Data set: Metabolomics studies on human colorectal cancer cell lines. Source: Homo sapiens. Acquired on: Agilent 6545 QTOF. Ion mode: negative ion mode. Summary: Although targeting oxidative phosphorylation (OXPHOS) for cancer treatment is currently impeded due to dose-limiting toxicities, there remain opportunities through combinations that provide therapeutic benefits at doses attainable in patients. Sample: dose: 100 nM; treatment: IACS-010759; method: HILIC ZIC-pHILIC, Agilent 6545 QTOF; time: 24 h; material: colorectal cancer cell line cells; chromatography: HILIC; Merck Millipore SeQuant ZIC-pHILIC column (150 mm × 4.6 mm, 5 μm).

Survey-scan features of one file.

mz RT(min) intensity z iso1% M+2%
198.954 7.14 9.8e3 - - -
498.952 7.14 7.9e3 - - -
435.104 7.14 6.5e3 - - -
247.457 7.14 5.4e3 - - -
198.971 7.14 5.2e3 - - -
60.993 7.14 3.3e3 - - -
164.984 7.15 7.3e3 - - -
196.028 7.15 4.9e3 - - -
849.605 7.15 4.6e3 - - -
114.936 7.15 4.4e3 - - -
498.978 7.15 3.9e3 - - -
389.077 7.15 3.4e3 - - -
603.987 7.15 2.8e3 - - -
819.558 7.15 2.2e3 - - -
494.970 7.17 1.0e4 - - -
344.978 7.17 9.5e3 - - -
480.969 7.17 2.2e3 - - -
988.012 7.17 2.2e3 - - -
444.973 7.18 1.1e4 - - -
388.991 7.18 6.4e3 - - -
239.157 7.18 6.4e3 - - -
375.030 7.18 5.2e3 - - -
260.128 7.18 5.0e3 - - -
250.979 7.18 3.0e3 - - -
240.161 7.18 3.0e3 - - -
154.087 7.18 2.5e3 - - -
99.044 7.18 2.4e3 - - -
241.163 7.18 2.4e3 - - -
267.179 7.18 2.4e3 - - -
599.318 7.18 2.4e3 - - -
143.021 7.19 1.1e4 - - -
227.130 7.19 1.1e4 - - -
127.040 7.19 1.0e4 - - -
156.005 7.19 8.2e3 - - -
171.030 7.19 8.0e3 - - -
115.076 7.19 7.9e3 - - -
115.040 7.19 6.5e3 - - -
202.108 7.19 6.5e3 - - -
83.050 7.19 6.2e3 - - -
157.051 7.19 5.9e3 - - -
173.081 7.19 5.6e3 - - -
241.143 7.19 5.1e3 - - -
201.076 7.19 4.4e3 - - -
156.021 7.19 4.3e3 - - -
300.119 7.19 4.2e3 - - -
66.020 7.19 4.0e3 - - -
115.090 7.19 3.9e3 - - -
273.133 7.19 3.9e3 - - -
147.043 7.19 3.8e3 - - -
300.143 7.19 3.4e3 - - -
347.115 7.19 3.4e3 - - -
185.081 7.19 3.4e3 - - -
115.053 7.19 3.1e3 - - -
79.958 7.19 3.1e3 - - -
372.092 7.19 3.0e3 - - -
284.267 7.19 2.9e3 - - -
260.148 7.19 2.8e3 - - -
228.158 7.19 2.7e3 - - -
397.195 7.19 2.7e3 - - -
138.020 7.19 2.6e3 - - -
729.085 7.19 2.6e3 - - -
83.062 7.19 2.6e3 - - -
192.030 7.19 2.6e3 - - -
242.176 7.19 2.6e3 - - -
227.092 7.19 2.5e3 - - -
389.081 7.19 2.5e3 - - -
943.532 7.19 2.4e3 - - -
315.143 7.19 2.3e3 - - -
178.066 7.20 1.1e4 - - -
341.182 7.20 9.8e3 - - -
187.061 7.20 8.6e3 - - -
99.021 7.20 8.5e3 - - -
220.065 7.20 8.4e3 - - -
694.342 7.20 8.0e3 1 41 -
289.151 7.20 7.2e3 - - -
203.092 7.20 6.8e3 - - -
117.055 7.20 6.4e3 - - -
235.170 7.20 6.4e3 - - -
156.996 7.20 6.3e3 - - -
143.035 7.20 6.3e3 - - -
245.102 7.20 6.2e3 - - -
214.144 7.20 5.7e3 - - -
229.107 7.20 5.6e3 - - -
127.053 7.20 5.6e3 - - -
211.098 7.20 5.6e3 - - -
200.129 7.20 5.5e3 - - -
495.210 7.20 5.2e3 - - -
317.159 7.20 5.1e3 - - -
215.092 7.20 5.1e3 - - -
229.071 7.20 4.8e3 - - -
290.990 7.20 4.7e3 - - -
213.077 7.20 4.7e3 - - -
171.065 7.20 4.6e3 - - -
185.046 7.20 4.6e3 - - -
101.061 7.20 4.5e3 - - -
220.084 7.20 4.5e3 - - -
243.123 7.20 4.5e3 - - -
309.100 7.20 4.4e3 - - -
172.987 7.20 4.3e3 - - -
158.082 7.20 4.3e3 - - -
233.103 7.20 4.1e3 - - -
345.153 7.20 3.9e3 - - -
231.087 7.20 3.8e3 - - -
131.034 7.20 3.8e3 - - -
216.124 7.20 3.8e3 - - -
87.008 7.20 3.8e3 - - -
199.061 7.20 3.6e3 - - -
229.048 7.20 3.5e3 - - -
159.102 7.20 3.3e3 - - -
148.043 7.20 3.3e3 - - -
143.071 7.20 3.3e3 - - -
299.147 7.20 3.2e3 - - -
223.108 7.20 3.2e3 - - -
375.164 7.20 3.1e3 - - -
261.133 7.20 3.1e3 - - -
1045.481 7.20 3.0e3 - - -
287.149 7.20 3.0e3 - - -
285.133 7.20 3.0e3 - - -
295.003 7.20 3.0e3 - - -
157.011 7.20 3.0e3 - - -
226.109 7.20 3.0e3 - - -
331.173 7.20 3.0e3 - - -
243.086 7.20 2.9e3 - - -
301.127 7.20 2.9e3 - - -
1023.495 7.20 2.9e3 - - -
273.096 7.20 2.9e3 - - -
203.055 7.20 2.9e3 - - -
89.025 7.20 2.9e3 - - -
161.081 7.20 2.9e3 - - -
219.086 7.20 2.8e3 - - -
265.118 7.20 2.8e3 - - -
141.056 7.20 2.7e3 - - -
155.071 7.20 2.7e3 - - -
284.152 7.20 2.7e3 - - -
271.080 7.20 2.7e3 - - -
96.960 7.20 2.7e3 - - -
330.191 7.20 2.6e3 - - -
763.363 7.20 2.5e3 - - -
173.003 7.20 2.5e3 - - -
359.170 7.20 2.5e3 - - -
1021.480 7.20 2.5e3 - - -
344.149 7.20 2.4e3 - - -
169.050 7.20 2.4e3 - - -
394.162 7.20 2.4e3 - - -
995.466 7.20 2.4e3 - - -
327.142 7.20 2.3e3 - - -
113.061 7.20 2.3e3 - - -
239.092 7.20 2.3e3 - - -
87.020 7.20 2.2e3 - - -
255.087 7.20 2.2e3 - - -
197.081 7.20 2.2e3 - - -
189.076 7.21 1.1e4 - - -
129.055 7.21 9.4e3 - - -
124.992 7.21 8.8e3 - - -
173.061 7.21 8.7e3 - - -
189.094 7.21 6.9e3 - - -
217.107 7.21 5.1e3 - - -
129.070 7.21 4.9e3 - - -
125.005 7.21 4.6e3 - - -
130.033 7.21 3.4e3 - - -
331.139 7.21 3.2e3 - - -
142.051 7.21 3.1e3 - - -
317.123 7.21 2.9e3 - - -
269.138 7.21 2.8e3 - - -
183.065 7.21 2.8e3 - - -
323.113 7.21 2.7e3 - - -
251.104 7.23 4.7e3 - - -
416.112 7.29 3.0e3 - - -
807.990 7.33 3.0e3 - - -
247.453 7.37 3.8e3 - - -
248.023 7.38 4.3e3 - - -
331.001 7.38 2.4e3 - - -
120.053 7.41 5.3e3 - - -
418.099 7.44 4.0e3 - - -
235.007 7.45 2.5e3 - - -
394.998 7.46 4.3e3 - - -
471.967 7.46 2.6e3 - - -
189.034 7.48 2.4e3 - - -
297.152 7.50 4.6e3 - - -
594.991 7.50 2.4e3 - - -
434.122 7.55 2.2e3 - - -
444.995 7.56 3.5e3 - - -
242.961 7.56 2.3e3 - - -
416.111 7.57 4.3e3 - - -
137.035 7.57 2.6e3 - - -
544.991 7.61 3.4e3 - - -
250.976 7.61 2.8e3 - - -
251.030 7.63 2.2e3 - - -
250.979 7.65 2.5e3 - - -
339.221 7.65 2.5e3 - - -
191.099 7.66 1.1e4 - - -
188.052 7.66 3.3e3 - - -
297.171 7.66 2.2e3 - - -
247.457 7.67 3.8e3 - - -
80.966 7.67 3.6e3 - - -
120.053 7.68 5.4e3 - - -
391.090 7.68 2.2e3 - - -
471.966 7.70 2.9e3 - - -
253.018 7.72 2.4e3 - - -
134.006 7.73 9.0e3 - - -
344.999 7.75 3.6e3 - - -
163.988 7.75 2.3e3 - - -
112.015 7.76 6.3e3 - - -
416.112 7.76 3.4e3 - - -
188.035 7.77 7.2e3 - - -
283.283 7.77 2.8e3 - - -
434.122 7.77 2.5e3 - - -
177.022 7.80 3.4e3 - - -
150.056 7.81 2.4e3 - - -
112.028 7.82 3.0e3 - - -
350.017 7.85 2.4e3 - - -
168.082 7.86 6.0e3 - - -
560.899 7.90 8.3e3 - - -
84.021 7.92 3.0e3 - - -
603.988 7.92 2.6e3 - - -
280.903 7.92 2.4e3 - - -
187.108 7.93 3.1e3 - - -
418.099 7.94 4.0e3 - - -
416.111 7.97 4.0e3 - - -
253.018 7.99 2.1e3 - - -
444.998 8.00 4.1e3 - - -
258.940 8.02 3.1e3 - - -
295.002 8.02 2.7e3 - - -
172.974 8.02 2.4e3 - - -
320.895 8.07 2.2e3 - - -
389.080 8.07 2.2e3 - - -
560.899 8.09 8.8e3 - - -
494.995 8.11 3.1e3 - - -
389.077 8.11 2.3e3 - - -
603.987 8.16 2.7e3 - - -
379.931 8.16 2.2e3 - - -
233.039 8.17 2.7e3 - - -
189.037 8.17 2.5e3 - - -
436.087 8.18 6.7e3 - - -
255.252 8.18 2.6e3 - - -
265.147 8.18 2.3e3 - - -
391.093 8.18 2.3e3 - - -
416.111 8.19 4.7e3 - - -
247.455 8.19 3.4e3 - - -
172.975 8.19 2.8e3 - - -
357.931 8.19 2.2e3 - - -
471.967 8.23 3.2e3 - - -
444.996 8.24 3.8e3 - - -
544.992 8.24 3.1e3 - - -
247.457 8.28 3.7e3 - - -
603.987 8.29 2.7e3 - - -
799.135 8.29 2.2e3 - - -
192.050 8.30 4.3e3 - - -
192.033 8.32 8.1e3 - - -
326.030 8.33 3.7e3 - - -
394.998 8.34 4.8e3 - - -
317.124 8.34 3.8e3 - - -
265.148 8.34 2.3e3 - - -
252.106 8.34 2.2e3 - - -
281.002 8.35 3.7e3 - - -
250.977 8.35 3.0e3 - - -
293.196 8.35 2.8e3 - - -
498.952 8.36 4.1e3 - - -
231.004 8.37 5.3e3 - - -
258.940 8.37 3.0e3 - - -
162.023 8.38 2.3e3 - - -
220.936 8.39 2.7e3 - - -
252.087 8.41 3.9e3 - - -
436.110 8.41 3.7e3 - - -
339.220 8.41 3.2e3 - - -
373.104 8.43 2.1e3 - - -
344.040 8.45 2.4e3 - - -
544.992 8.46 3.4e3 - - -
189.034 8.46 2.8e3 - - -
400.078 8.48 2.2e3 - - -
331.001 8.52 2.7e3 - - -
471.966 8.54 3.0e3 - - -
217.119 8.56 3.0e3 - - -
352.097 8.57 8.8e3 - - -
416.112 8.57 4.3e3 - - -
373.082 8.57 3.0e3 - - -
235.007 8.57 3.0e3 - - -
438.241 8.57 2.1e3 - - -
195.005 8.59 2.5e3 - - -
325.047 8.60 2.1e3 - - -
434.123 8.62 2.8e3 - - -
189.035 8.63 3.1e3 - - -
339.220 8.63 2.8e3 - - -
353.101 8.63 2.2e3 - - -
603.987 8.64 2.7e3 - - -
239.158 8.65 4.0e3 - - -
98.956 8.66 2.3e3 - - -
311.188 8.68 5.5e3 - - -
394.998 8.69 4.3e3 - - -
400.076 8.69 3.0e3 - - -
544.992 8.69 2.7e3 - - -
108.020 8.69 2.1e3 - - -
187.077 8.70 1.0e4 - - -
444.995 8.70 3.4e3 - - -
389.079 8.70 2.2e3 - - -
437.237 8.71 9.4e3 - - -
418.099 8.71 4.6e3 - - -
326.051 8.71 2.1e3 - - -
87.007 8.76 2.2e3 - - -
434.099 8.79 5.3e3 - - -
394.998 8.80 4.7e3 - - -
247.459 8.80 3.8e3 - - -
347.105 8.80 2.4e3 - - -
188.061 8.81 3.2e3 - - -
438.242 8.81 2.2e3 - - -
436.110 8.82 4.0e3 - - -
250.975 8.82 2.4e3 - - -
418.098 8.83 4.5e3 - - -
416.112 8.85 4.4e3 - - -
253.017 8.86 2.9e3 - - -
255.252 8.86 2.6e3 - - -
293.197 8.88 2.6e3 - - -
265.148 8.88 2.4e3 - - -
560.899 8.91 8.1e3 - - -
325.204 8.91 5.0e3 - - -
247.452 8.91 3.6e3 - - -
154.037 8.96 2.8e3 - - -
494.992 8.97 3.4e3 - - -
132.012 8.97 2.6e3 - - -
331.001 8.97 2.6e3 - - -
418.098 8.98 4.0e3 - - -
326.187 8.98 2.8e3 - - -
603.989 8.98 2.7e3 - - -
134.062 8.98 2.3e3 - - -
344.041 9.00 3.0e3 - - -
347.103 9.00 2.5e3 - - -
120.053 9.01 5.0e3 - - -
297.173 9.01 2.4e3 - - -
379.931 9.03 2.1e3 - - -
138.942 9.04 2.2e3 - - -
160.061 9.07 2.2e3 - - -
134.047 9.08 4.2e3 - - -
544.992 9.08 3.0e3 - - -
172.974 9.08 2.6e3 - - -
267.159 9.09 2.7e3 - - -
295.002 9.12 2.6e3 - - -
250.977 9.12 2.5e3 - - -
436.110 9.13 3.7e3 - - -
471.967 9.13 3.1e3 - - -
96.978 9.13 2.2e3 - - -
120.053 9.15 5.0e3 - - -
394.998 9.15 4.6e3 - - -
373.088 9.16 2.8e3 - - -
352.098 9.17 9.8e3 - - -
494.992 9.18 3.1e3 - - -
709.314 9.18 2.2e3 - - -
233.039 9.19 3.1e3 - - -
311.168 9.21 1.1e4 - - -
353.100 9.21 2.4e3 - - -
240.104 9.22 3.6e3 - - -
141.924 9.22 3.0e3 - - -
416.112 9.24 4.6e3 - - -
456.259 9.24 2.4e3 - - -
110.976 9.26 4.4e3 - - -
544.320 9.26 2.2e3 - - -
471.967 9.27 2.6e3 - - -
265.148 9.27 2.6e3 - - -
262.086 9.27 2.2e3 - - -
331.001 9.28 2.8e3 - - -
138.001 9.28 2.3e3 - - -
183.012 9.28 2.1e3 - - -
262.067 9.30 4.2e3 - - -
422.036 9.31 2.7e3 - - -
253.018 9.31 2.7e3 - - -
233.020 9.32 6.7e3 - - -
530.305 9.33 2.8e3 - - -
544.991 9.34 2.8e3 - - -
339.220 9.34 2.8e3 - - -
126.919 9.35 1.0e4 - - -
243.103 9.35 2.8e3 - - -
572.188 9.35 2.7e3 - - -
323.079 9.36 8.3e3 - - -
391.093 9.36 2.7e3 - - -
278.040 9.36 2.2e3 - - -
321.101 9.38 6.9e3 - - -
446.203 9.38 5.3e3 - - -
439.243 9.38 2.7e3 - - -
531.282 9.38 2.2e3 - - -
88.052 9.39 1.1e4 - - -
103.999 9.39 1.0e4 - - -
459.196 9.39 7.5e3 - - -
549.174 9.39 5.3e3 1 30 -
416.112 9.39 4.8e3 - - -
324.080 9.39 3.5e3 - - -
99.045 9.39 2.7e3 - - -
481.177 9.39 2.3e3 - - -
244.118 9.40 4.2e3 - - -
446.227 9.40 2.8e3 - - -
545.297 9.40 2.3e3 - - -
571.186 9.41 7.0e3 - - -
211.097 9.41 5.7e3 - - -
104.011 9.41 5.5e3 - - -
444.203 9.41 5.2e3 - - -
220.126 9.41 4.8e3 - - -
444.227 9.41 2.9e3 - - -
147.085 9.41 2.6e3 - - -
211.115 9.41 2.5e3 - - -
346.014 9.41 2.5e3 - - -
240.085 9.42 1.0e4 - - -
240.103 9.42 5.1e3 - - -
